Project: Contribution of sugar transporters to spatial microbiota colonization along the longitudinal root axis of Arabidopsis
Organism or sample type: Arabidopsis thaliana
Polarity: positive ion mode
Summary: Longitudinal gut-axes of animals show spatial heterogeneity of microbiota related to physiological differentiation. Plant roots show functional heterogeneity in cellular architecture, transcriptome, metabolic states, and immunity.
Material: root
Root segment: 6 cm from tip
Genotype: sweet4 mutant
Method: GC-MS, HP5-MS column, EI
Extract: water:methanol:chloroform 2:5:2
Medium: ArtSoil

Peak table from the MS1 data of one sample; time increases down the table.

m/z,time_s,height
98.0,675,2.7e3
144.0,675,2.2e3
141.0,676,2.0e3
93.1,676,1.8e3
121.5,676,6.5e3
140.0,676,4.9e3
154.0,676,3.1e3
214.0,676,2.8e3
66.9,676,2.7e3
112.0,676,2.7e3
228.1,676,2.7e3
86.0,676,2.6e3
273.1,676,2.4e3
93.9,676,2.3e3
61.0,676,6.7e3
95.0,676,1.8e3
238.0,676,1.3e3
83.0,676,2.9e3
82.1,676,2.6e3
97.0,676,2.6e3
124.0,676,1.7e3
96.1,677,7.8e3
237.0,677,2.1e3
107.9,677,1.7e3
81.0,677,1.6e3
283.1,677,1.5e3
171.0,677,3.2e3
201.0,677,1.7e3
170.0,677,1.6e3
186.0,677,5.1e3
276.1,677,4.6e3
248.0,677,1.7e3
173.0,677,1.7e3
254.0,677,1.5e3
198.1,677,1.4e3
297.1,677,1.7e3
224.0,677,1.7e3
232.1,679,4.7e3
102.0,679,2.8e3
133.0,679,1.0e4
144.2,679,4.9e3
247.1,679,4.1e3
214.1,679,3.8e3
140.0,679,3.3e3
101.0,679,3.2e3
112.0,679,1.5e3
160.0,679,1.4e3
142.0,680,1.0e4
172.1,680,1.0e4
130.1,680,9.8e3
146.1,680,6.0e3
87.0,680,3.6e3
129.0,680,3.5e3
114.0,680,3.5e3
68.1,680,2.9e3
204.0,680,1.5e3
200.1,680,1.5e3
219.0,680,1.8e3
248.1,680,1.8e3
221.0,680,1.9e3
299.0,681,1.9e3
144.1,683,4.0e3
125.0,683,1.7e3
227.0,683,1.3e3
115.1,683,1.2e4
217.1,683,4.9e3
215.1,683,4.8e3
113.1,683,4.4e3
201.1,683,3.6e3
185.0,683,2.2e3
145.0,683,1.9e3
114.0,683,1.5e3
82.0,683,1.4e3
139.1,683,1.2e4
143.0,683,1.1e4
109.1,683,8.7e3
132.0,683,8.4e3
216.1,683,8.2e3
96.1,683,4.4e3
95.0,683,4.0e3
87.0,683,3.7e3
116.0,683,3.7e3
129.0,683,3.3e3
228.1,683,2.4e3
121.0,683,1.7e3
81.0,683,1.6e3
85.0,683,3.4e3
257.1,683,1.8e3
211.0,683,1.4e3
199.0,684,1.9e3
172.0,684,1.5e3
171.0,684,5.6e3
100.0,684,3.6e3
329.1,684,2.0e3
206.0,684,1.6e3
66.0,685,1.1e4
107.0,686,3.9e3
221.0,687,2.6e3
191.0,687,2.2e3
175.0,687,1.9e3
205.0,687,1.4e3
151.0,687,1.5e3
247.1,688,2.0e3
120.0,688,2.6e3
243.1,688,2.4e3
245.1,689,1.3e3
211.0,690,2.2e3
342.2,691,1.2e4
327.1,691,2.2e3
232.0,691,1.5e3
205.0,692,3.3e3
66.9,692,1.9e3
447.1,692,1.7e3
292.1,692,5.9e3
220.1,692,3.0e3
217.1,692,2.7e3
83.1,692,4.5e3
231.1,692,2.4e3
317.1,692,1.8e3
160.0,693,1.6e3
201.0,693,1.3e3
191.0,693,3.3e3
66.9,695,2.2e3
220.1,696,7.4e3
100.0,696,2.6e3
218.1,696,7.1e3
243.2,696,3.0e3
281.0,697,3.1e3
207.0,697,1.1e4
295.1,697,7.4e3
341.0,697,5.0e3
355.0,697,4.5e3
325.0,697,2.4e3
356.0,697,1.9e3
342.0,697,1.9e3
267.0,698,2.5e3
219.1,698,4.6e3
83.0,699,4.0e3
143.0,699,1.8e3
125.1,699,1.4e3
159.0,699,2.4e3
215.1,700,2.1e3
220.1,701,1.9e3
362.1,701,1.6e3
292.1,701,3.4e3
205.0,702,2.3e3
204.0,702,3.9e3
66.9,702,1.9e3
144.1,703,1.4e3
383.2,704,3.8e3
201.0,704,2.0e3
153.0,704,1.3e3
83.1,704,3.5e3
169.0,704,2.0e3
174.0,704,1.6e3
142.0,704,1.4e3
129.0,705,2.6e3
257.0,705,1.5e3
198.0,705,2.5e3
156.0,705,2.3e3
155.0,705,1.4e3
185.0,706,1.3e3
235.0,707,1.6e3
243.0,707,1.4e3
259.0,707,1.8e3
184.0,707,6.6e3
224.0,707,3.5e3
82.0,707,1.5e3
70.1,707,5.8e3
110.0,707,5.6e3
221.0,707,1.6e3
130.1,707,1.2e4
146.1,708,6.4e3
116.0,708,3.4e3
100.0,708,2.5e3
132.0,708,7.5e3
103.0,708,6.9e3
299.0,708,2.8e3
65.0,708,1.8e3
250.1,708,9.2e3
84.0,708,7.7e3
91.0,708,7.7e3
105.1,708,7.0e3
102.0,708,4.1e3
104.0,708,3.6e3
114.0,708,2.3e3
159.0,708,2.2e3
144.0,708,1.9e3
92.0,708,1.4e3
118.0,708,2.8e3
187.0,709,1.6e3
83.0,709,2.7e3
153.1,709,2.9e3
191.0,712,2.7e3
160.0,712,2.6e3
85.1,713,2.4e3
66.9,713,2.2e3
116.0,715,8.5e3
128.0,715,2.6e3
143.0,715,2.3e3
